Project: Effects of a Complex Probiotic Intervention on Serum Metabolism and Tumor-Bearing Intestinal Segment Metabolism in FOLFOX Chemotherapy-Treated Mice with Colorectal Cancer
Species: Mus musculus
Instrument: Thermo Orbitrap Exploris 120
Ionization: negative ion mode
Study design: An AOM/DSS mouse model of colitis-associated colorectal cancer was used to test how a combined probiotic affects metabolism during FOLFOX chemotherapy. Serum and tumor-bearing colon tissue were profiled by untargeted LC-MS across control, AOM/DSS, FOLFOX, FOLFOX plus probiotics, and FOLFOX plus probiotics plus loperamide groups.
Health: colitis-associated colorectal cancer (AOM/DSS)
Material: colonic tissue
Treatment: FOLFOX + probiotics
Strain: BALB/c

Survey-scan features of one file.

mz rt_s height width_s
412.827 298 1.2e5 32
130.050 298 5.6e4 78
310.854 299 3.9e5 35
293.996 299 3.8e5 46
373.970 299 3.3e5 30
528.924 299 7.0e4 30
72.993 300 8.9e4 47
352.966 300 7.5e4 23
298.876 300 5.6e4 34
246.949 301 3.3e5 34
149.009 301 9.5e4 25
88.991 303 1.0e5 10
390.867 303 1.0e5 22
416.826 303 5.2e4 19
426.893 304 9.7e4 32
270.925 304 9.7e4 29
112.937 304 5.7e4 38
200.954 304 5.4e4 64
371.973 305 5.0e5 33
309.855 305 3.5e5 35
308.854 305 2.1e5 31
175.946 305 9.5e4 34
342.965 305 8.3e4 49
290.945 305 4.4e5 72
306.856 305 3.0e5 34
311.855 305 2.2e5 34
260.962 305 1.4e5 52
181.014 305 8.7e4 72
316.888 305 8.0e4 36
288.927 305 5.1e4 72
378.962 306 1.1e5 31
103.040 306 6.1e4 55
176.943 307 6.6e4 35
242.872 308 7.5e4 27
314.857 308 2.4e5 33
390.980 308 1.9e5 35
88.991 308 1.2e5 7
253.923 308 9.9e4 21
348.900 308 9.2e4 32
236.869 308 6.7e4 40
480.828 308 6.5e4 32
254.920 308 5.2e4 30
82.954 309 7.1e5 41
273.882 309 6.5e5 26
350.859 309 5.7e5 23
312.854 309 5.4e5 34
312.890 309 5.0e5 25
330.900 309 3.0e5 20
274.880 309 2.7e5 24
84.951 309 2.4e5 42
284.918 309 1.7e5 23
176.895 309 1.7e5 26
270.888 309 1.5e5 28
238.869 309 1.4e5 32
389.832 309 1.2e5 20
297.152 309 1.1e5 23
294.879 309 9.6e4 20
354.871 309 8.8e4 24
117.928 309 8.8e4 30
239.871 309 8.1e4 32
408.878 309 7.7e4 21
177.902 309 5.7e4 33
314.964 309 5.4e4 29
470.900 309 5.0e4 12
365.929 310 4.4e5 35
181.947 310 3.5e5 52
192.911 310 3.5e5 29
196.903 310 3.3e5 28
390.831 310 2.9e5 19
387.832 310 1.8e5 20
384.833 310 1.7e5 18
256.918 310 1.5e5 46
294.905 310 1.5e5 36
301.905 310 1.4e5 45
235.912 310 1.0e5 31
408.972 310 9.7e4 36
236.987 310 9.6e4 17
292.868 310 9.4e4 36
485.132 310 9.0e4 18
304.999 310 7.7e4 28
198.983 310 7.7e4 41
285.920 310 7.2e4 23
80.916 310 6.6e4 36
199.946 310 5.8e4 32
456.939 310 5.3e4 13
496.798 310 5.1e4 30
444.903 311 4.2e5 23
254.882 311 2.2e5 12
388.831 311 2.0e5 21
154.062 311 1.6e5 75
263.951 311 1.4e5 28
334.895 311 1.1e5 44
428.835 311 1.1e5 10
386.831 311 1.1e5 21
197.920 311 9.9e4 49
236.910 311 9.6e4 28
264.949 311 8.9e4 28
259.923 311 8.8e4 29
256.949 311 8.6e4 39
380.866 311 8.3e4 34
167.983 311 6.6e4 32
278.919 311 6.2e4 24
338.886 311 6.1e4 28
499.148 311 1.5e5 25
332.860 311 1.1e5 19
443.906 311 1.0e5 10
364.960 311 9.3e4 32
522.882 311 8.7e4 23
396.908 311 8.6e4 41
348.934 311 8.1e4 14
326.187 311 7.6e4 32
197.957 311 7.4e4 98
317.879 311 7.2e4 38
372.882 311 7.0e4 21
458.847 311 6.8e4 39
376.907 311 6.2e4 30
285.931 311 6.1e4 41
389.984 311 5.4e4 33
260.909 312 1.5e5 28
155.946 312 1.1e5 23
334.872 312 7.3e4 9
256.895 312 6.1e4 19
282.957 313 2.4e5 41
380.933 313 1.4e5 25
310.901 313 7.4e4 19
166.983 314 6.1e5 36
247.989 314 3.4e5 29
338.897 314 1.1e5 19
256.960 314 6.1e4 26
360.868 314 5.9e4 27
78.919 314 5.7e4 40
128.901 314 5.4e4 32
462.936 314 5.2e4 22
236.952 314 3.2e5 30
227.004 314 2.5e5 40
335.901 314 1.1e5 24
174.954 314 1.0e5 21
147.946 314 1.0e5 30
442.872 314 6.8e4 15
232.978 315 2.8e5 21
237.950 315 1.7e5 23
173.957 315 1.6e5 22
315.926 315 9.6e4 22
156.944 315 7.8e4 20
210.931 315 7.4e4 18
244.960 315 7.2e4 31
314.928 316 2.1e5 29
252.883 316 8.2e4 29
383.908 316 6.0e4 23
232.924 317 4.0e5 23
196.994 317 2.0e5 25
208.934 317 1.7e5 18
254.959 317 1.7e5 67
292.891 317 8.8e4 20
391.907 317 8.6e4 13
248.986 317 6.9e4 27
292.945 317 5.1e4 27
336.898 318 4.3e5 25
237.957 318 5.4e4 19
258.081 318 5.3e4 19
352.937 318 5.3e4 26
325.966 318 5.1e4 15
305.022 318 1.5e5 20
233.923 318 6.3e4 22
419.900 318 5.4e4 20
402.999 319 6.2e4 20
238.994 319 5.8e4 26
320.996 319 5.4e4 17
223.019 320 2.0e5 26
278.000 320 1.6e5 24
337.897 320 1.0e5 26
434.874 321 9.6e4 26
365.030 321 7.3e4 33
387.025 321 7.0e4 23
345.014 321 6.5e4 21
278.985 321 5.4e4 28
300.967 322 1.2e5 32
438.899 322 5.7e4 36
405.973 322 5.2e4 23
440.884 323 6.3e4 26
257.924 323 6.1e4 35
418.903 324 2.1e5 44
500.903 324 9.3e4 25
538.860 324 7.7e4 26
258.921 325 2.3e5 32
277.930 325 1.2e5 34
417.904 325 5.8e4 28
225.994 325 5.7e4 30
276.931 325 6.6e5 37
278.928 325 1.7e5 33
275.934 325 1.7e5 35
360.932 325 9.7e4 34
380.903 325 8.9e4 36
360.988 325 7.6e4 25
396.929 325 5.9e4 25
263.012 326 7.0e4 27
620.863 326 5.1e4 20
114.936 327 1.1e5 35
516.877 328 8.3e4 28
412.904 328 6.4e4 25
328.983 328 5.9e4 27
344.957 329 1.2e5 26
422.926 329 5.0e4 28
356.897 329 1.2e5 37
236.992 330 5.8e4 26
456.856 331 6.4e4 29
363.963 332 6.3e4 28
421.875 333 7.3e4 26
503.877 334 6.4e4 29
146.958 335 5.1e4 13
519.851 336 7.5e4 30
112.955 342 6.0e4 15
114.936 345 7.5e4 4
146.958 353 7.7e4 20
